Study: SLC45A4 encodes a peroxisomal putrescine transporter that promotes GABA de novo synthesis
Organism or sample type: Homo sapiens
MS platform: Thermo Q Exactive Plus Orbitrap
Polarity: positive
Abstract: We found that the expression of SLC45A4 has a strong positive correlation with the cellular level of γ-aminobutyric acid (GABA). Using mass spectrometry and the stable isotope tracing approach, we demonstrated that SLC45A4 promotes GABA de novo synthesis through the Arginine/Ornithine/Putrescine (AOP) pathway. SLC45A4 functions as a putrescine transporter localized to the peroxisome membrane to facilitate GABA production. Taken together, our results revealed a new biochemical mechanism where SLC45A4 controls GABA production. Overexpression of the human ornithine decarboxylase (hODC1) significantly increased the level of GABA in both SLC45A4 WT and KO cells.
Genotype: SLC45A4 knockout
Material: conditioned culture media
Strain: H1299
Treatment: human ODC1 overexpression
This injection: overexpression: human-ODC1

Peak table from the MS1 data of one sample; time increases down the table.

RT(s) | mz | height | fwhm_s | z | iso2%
356 | 406.280 | 4.6e4 | 7 | - | -
356 | 235.118 | 5.3e4 | 8 | - | -
356 | 160.097 | 5.2e4 | 13 | - | -
357 | 198.098 | 1.1e5 | 13 | - | -
357 | 534.128 | 1.0e5 | 6 | - | -
357 | 264.087 | 9.9e4 | 6 | - | -
357 | 396.166 | 8.9e4 | 6 | - | -
357 | 75.101 | 6.1e4 | 3 | - | -
357 | 103.087 | 5.5e4 | 11 | - | -
357 | 771.223 | 5.0e4 | 3 | - | -
357 | 241.148 | 4.8e4 | 9 | - | -
357 | 119.086 | 4.6e4 | 2 | - | -
357 | 348.112 | 8.5e4 | 6 | - | -
357 | 335.182 | 7.9e4 | 15 | - | -
357 | 156.102 | 4.4e4 | 3 | - | -
357 | 303.118 | 1.4e5 | 5 | - | -
357 | 158.165 | 1.0e5 | 26 | - | -
357 | 253.128 | 7.8e4 | 13 | - | -
357 | 250.058 | 5.2e4 | 2 | - | -
357 | 183.062 | 5.1e4 | 8 | - | -
357 | 249.575 | 4.6e4 | 2 | - | -
357 | 282.155 | 4.5e4 | 7 | - | -
357 | 175.097 | 8.0e4 | 18 | - | -
357 | 174.113 | 5.2e4 | 3 | - | -
357 | 161.081 | 4.9e4 | 4 | - | -
358 | 222.113 | 4.7e4 | 7 | - | -
358 | 252.145 | 1.3e5 | 16 | - | -
358 | 269.019 | 1.1e5 | 14 | - | -
358 | 170.137 | 6.9e4 | 9 | - | -
358 | 518.318 | 6.5e4 | 8 | - | -
358 | 260.044 | 6.4e4 | 42 | - | -
358 | 535.884 | 5.9e4 | 12 | - | -
358 | 121.040 | 5.5e4 | 6 | - | -
358 | 361.014 | 5.4e4 | 6 | - | -
358 | 213.153 | 4.6e4 | 2 | - | -
358 | 158.013 | 4.4e4 | 2 | - | -
358 | 446.144 | 2.2e5 | 7 | - | -
358 | 221.140 | 1.7e5 | 16 | - | -
358 | 162.113 | 8.2e4 | 8 | - | -
358 | 259.073 | 7.8e4 | 5 | - | -
358 | 606.370 | 7.6e4 | 7 | - | -
358 | 459.103 | 5.9e4 | 7 | - | -
358 | 192.123 | 5.5e4 | 13 | - | -
358 | 474.292 | 5.3e4 | 6 | - | -
358 | 178.108 | 5.2e4 | 9 | - | -
358 | 218.034 | 5.1e4 | 9 | - | -
358 | 117.091 | 4.7e4 | 7 | - | -
358 | 154.005 | 4.6e4 | 3 | - | -
358 | 446.260 | 4.4e4 | 5 | - | -
358 | 73.029 | 4.4e4 | 9 | - | -
359 | 224.128 | 1.5e5 | 48 | - | -
359 | 152.071 | 7.5e4 | 51 | - | -
359 | 111.067 | 7.0e4 | 22 | - | -
359 | 221.079 | 6.1e4 | 10 | - | -
359 | 304.285 | 5.9e4 | 20 | - | -
359 | 201.027 | 5.8e4 | 42 | - | -
359 | 163.112 | 5.5e4 | 8 | - | -
359 | 416.286 | 4.7e4 | 6 | - | -
359 | 138.030 | 4.5e4 | 4 | - | -
359 | 208.133 | 4.4e4 | 4 | - | -
359 | 230.079 | 2.2e5 | 15 | - | -
359 | 339.060 | 1.0e5 | 12 | - | -
359 | 147.171 | 7.8e4 | 2 | - | -
359 | 416.249 | 7.8e4 | 16 | - | -
359 | 351.213 | 6.9e4 | 15 | - | -
359 | 89.055 | 5.7e4 | 6 | - | -
359 | 223.059 | 5.5e4 | 10 | - | -
359 | 183.010 | 5.2e4 | 8 | - | -
359 | 380.255 | 4.6e4 | 5 | - | -
359 | 144.041 | 2.4e5 | 10 | - | -
359 | 270.155 | 1.6e5 | 14 | - | -
359 | 345.231 | 6.3e4 | 11 | - | -
359 | 126.991 | 5.7e4 | 5 | - | -
359 | 407.076 | 5.3e4 | 4 | - | -
359 | 93.022 | 4.9e4 | 3 | - | -
359 | 178.072 | 4.8e4 | 5 | - | -
359 | 227.089 | 4.7e4 | 3 | - | -
359 | 166.055 | 4.5e4 | 3 | - | -
360 | 209.102 | 1.5e5 | 14 | - | -
360 | 157.170 | 7.4e4 | 48 | - | -
360 | 169.127 | 6.0e4 | 10 | - | -
360 | 130.061 | 6.0e4 | 8 | - | -
360 | 177.112 | 4.9e4 | 7 | - | -
360 | 238.165 | 4.8e4 | 5 | - | -
360 | 636.418 | 4.7e4 | 2 | - | -
360 | 90.056 | 8.5e4 | 12 | - | -
360 | 158.067 | 7.2e4 | 12 | - | -
360 | 143.057 | 7.0e4 | 6 | - | -
360 | 123.085 | 5.0e4 | 5 | - | -
360 | 297.218 | 4.8e4 | 5 | - | -
360 | 139.018 | 4.7e4 | 8 | - | -
360 | 182.103 | 4.6e4 | 6 | - | -
360 | 185.081 | 4.4e4 | 2 | - | -
360 | 263.061 | 1.6e5 | 10 | - | -
360 | 320.066 | 1.6e5 | 12 | - | -
360 | 226.129 | 1.1e5 | 12 | - | -
360 | 610.933 | 9.3e4 | 12 | - | -
360 | 116.046 | 7.0e4 | 14 | - | -
360 | 146.081 | 6.2e4 | 49 | - | -
360 | 272.171 | 5.8e4 | 9 | - | -
